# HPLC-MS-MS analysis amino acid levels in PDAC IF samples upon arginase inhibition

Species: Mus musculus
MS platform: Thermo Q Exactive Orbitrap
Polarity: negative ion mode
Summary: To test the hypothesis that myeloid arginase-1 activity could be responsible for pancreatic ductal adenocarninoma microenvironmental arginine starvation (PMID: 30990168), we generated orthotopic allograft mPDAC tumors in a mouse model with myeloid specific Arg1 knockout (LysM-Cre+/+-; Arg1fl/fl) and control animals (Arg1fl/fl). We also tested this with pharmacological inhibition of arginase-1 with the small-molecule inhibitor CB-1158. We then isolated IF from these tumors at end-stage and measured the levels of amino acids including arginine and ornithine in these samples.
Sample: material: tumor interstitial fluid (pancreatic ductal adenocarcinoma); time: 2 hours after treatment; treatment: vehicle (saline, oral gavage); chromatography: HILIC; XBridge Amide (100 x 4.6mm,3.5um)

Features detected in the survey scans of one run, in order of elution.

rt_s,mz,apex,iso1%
227,376.9969,6.7e5,10
227,237.1498,4.8e5,16
227,339.1453,4.7e5,21
227,245.1396,2.7e5,-
227,167.8777,1.0e5,-
227,146.0249,9.1e4,-
227,169.8777,8.7e4,-
227,404.0159,7.7e4,-
227,185.0821,7.5e4,-
227,332.2084,6.1e4,-
227,283.1133,5.8e4,-
227,253.1809,4.6e4,-
227,331.1399,3.2e4,-
229,281.1162,1.8e5,-
229,177.1651,1.2e5,-
229,158.9118,1.2e5,-
229,249.1495,1.0e5,-
229,455.0129,6.9e4,-
229,211.0978,5.4e4,-
229,229.1807,4.4e4,-
229,445.3328,4.0e4,-
229,449.3637,3.3e4,-
229,225.1499,2.6e4,-
229,302.1436,2.6e4,-
231,249.0325,1.7e5,-
231,185.1549,1.2e5,-
231,209.1549,6.9e4,-
231,68.9958,4.7e4,-
231,151.0613,3.7e4,-
231,473.3641,3.5e4,-
232,239.9973,1.1e5,-
232,333.2019,6.9e4,-
232,315.1005,5.6e4,-
232,198.0231,3.3e4,-
232,91.0506,3.1e4,-
232,193.0910,2.7e4,-
232,199.0977,2.7e4,-
234,123.0453,4.0e5,6
234,223.1340,1.1e5,-
234,477.1771,4.9e4,-
